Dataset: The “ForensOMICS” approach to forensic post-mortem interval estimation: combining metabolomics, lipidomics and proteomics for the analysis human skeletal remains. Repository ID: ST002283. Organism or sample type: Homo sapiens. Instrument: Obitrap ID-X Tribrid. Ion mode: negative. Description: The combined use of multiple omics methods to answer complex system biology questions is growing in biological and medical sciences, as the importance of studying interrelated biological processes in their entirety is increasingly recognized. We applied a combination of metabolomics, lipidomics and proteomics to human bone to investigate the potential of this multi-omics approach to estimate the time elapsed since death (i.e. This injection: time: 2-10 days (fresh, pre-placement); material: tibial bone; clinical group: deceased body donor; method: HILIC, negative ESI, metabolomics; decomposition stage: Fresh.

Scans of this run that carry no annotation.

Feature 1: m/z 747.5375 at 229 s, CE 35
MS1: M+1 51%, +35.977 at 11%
747.5374: 999
113.0237: 276
688.7366: 245
200.9927: 222
125.0965: 220
453.2858: 218
216.9502: 214
169.0960: 213
281.2465: 213
310.8949: 212
256.2466: 211
454.8069: 202
262.9630: 194
124.9365: 167
150.0963: 160
109.8956: 152
153.8570: 149
107.1226: 129
107.1101: 127
105.9589: 126
99.9212: 117

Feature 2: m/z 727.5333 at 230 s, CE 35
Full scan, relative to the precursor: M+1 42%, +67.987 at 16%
112.9856: 999
281.2484: 865
346.1274: 502
325.0425: 500
157.0671: 498
191.8601: 484
208.8389: 467
203.1424: 422
118.8857: 418

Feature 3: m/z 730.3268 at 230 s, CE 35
462.2881: 999
684.4362: 721
552.3385: 720
594.3864: 634
158.9759: 537
100.9333: 339
115.9206: 285
522.8198: 172
491.3098: 171
365.4344: 164
146.0917: 161
174.8061: 160
491.9138: 159
148.1797: 157

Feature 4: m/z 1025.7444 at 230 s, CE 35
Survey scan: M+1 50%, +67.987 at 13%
281.2469: 999
329.2316: 619
311.2211: 289
623.4482: 216
867.1965: 178
963.5008: 163
293.3090: 136
144.0968: 116
126.0587: 107
134.9643: 102
115.0514: 92
109.9359: 85
109.0881: 84

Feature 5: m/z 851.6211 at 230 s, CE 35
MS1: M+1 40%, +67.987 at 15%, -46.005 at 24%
255.2318: 999
851.6241: 991
833.6118: 908
295.2265: 841
391.4327: 580
257.1597: 555
225.1129: 544
644.5747: 517
364.3121: 506
235.1454: 478
481.9691: 477
365.1119: 468
227.2640: 422
100.9327: 398
158.9744: 396
117.8402: 395
100.0894: 276

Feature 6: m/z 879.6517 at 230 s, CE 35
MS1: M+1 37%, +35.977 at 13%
879.6519: 999
125.0962: 159
580.6777: 144
158.9746: 141
281.2467: 138
210.0950: 120
229.1837: 116
254.9220: 113
187.0968: 112
438.9795: 110
219.1761: 109
211.1393: 104
318.9250: 102
101.0347: 71
118.0631: 70
104.8884: 60
100.9326: 60

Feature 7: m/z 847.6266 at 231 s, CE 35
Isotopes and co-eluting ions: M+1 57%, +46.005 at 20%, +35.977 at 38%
847.6252: 999
281.2473: 194
567.3888: 137
297.2419: 136
583.3813: 103
185.1174: 97
174.0536: 73
237.7975: 72
329.3084: 72
227.8416: 68
383.6768: 66
196.1786: 65
182.1366: 64
158.9740: 62
145.0809: 62
158.0758: 58
108.1002: 42

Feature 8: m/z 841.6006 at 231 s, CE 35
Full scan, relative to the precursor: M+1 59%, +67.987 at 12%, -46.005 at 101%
158.9742: 999
784.6880: 961
589.8942: 912
368.1789: 905
720.7935: 847
343.8698: 817
204.0212: 788
175.1813: 752
100.9330: 702
211.1243: 679
125.1483: 599
128.8605: 583

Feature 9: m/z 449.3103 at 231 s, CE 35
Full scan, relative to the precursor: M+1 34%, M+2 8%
407.3516: 999
139.0759: 769
127.0388: 360
319.3825: 282
192.9400: 276
171.9547: 272
74.0985: 254
124.9895: 239
242.0184: 237

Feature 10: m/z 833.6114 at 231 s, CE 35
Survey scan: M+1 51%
833.6108: 999
255.2317: 109
281.2477: 96
205.9843: 92
553.8967: 90
155.1064: 82
569.3680: 82
238.0845: 80
370.2569: 79
682.8589: 74
555.3907: 73
418.5057: 70
359.7005: 70
170.8945: 65
244.8729: 65
172.1683: 65
194.8141: 64
107.0809: 61
135.9377: 54

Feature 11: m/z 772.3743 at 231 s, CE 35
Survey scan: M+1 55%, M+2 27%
594.3798: 999
100.9329: 951
158.9744: 707
726.4785: 528
115.9201: 509
462.2844: 454
512.8704: 262
562.8589: 247
647.8650: 243
556.1273: 240
334.7907: 239
613.9247: 230
136.0498: 179
152.0288: 176
136.0320: 161
99.8659: 128
97.1317: 122
95.9392: 117

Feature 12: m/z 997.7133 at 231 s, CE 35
255.2315: 999
396.3406: 455
378.8004: 424
142.8835: 377
152.1759: 376
149.0704: 342
144.9371: 315
125.0044: 298
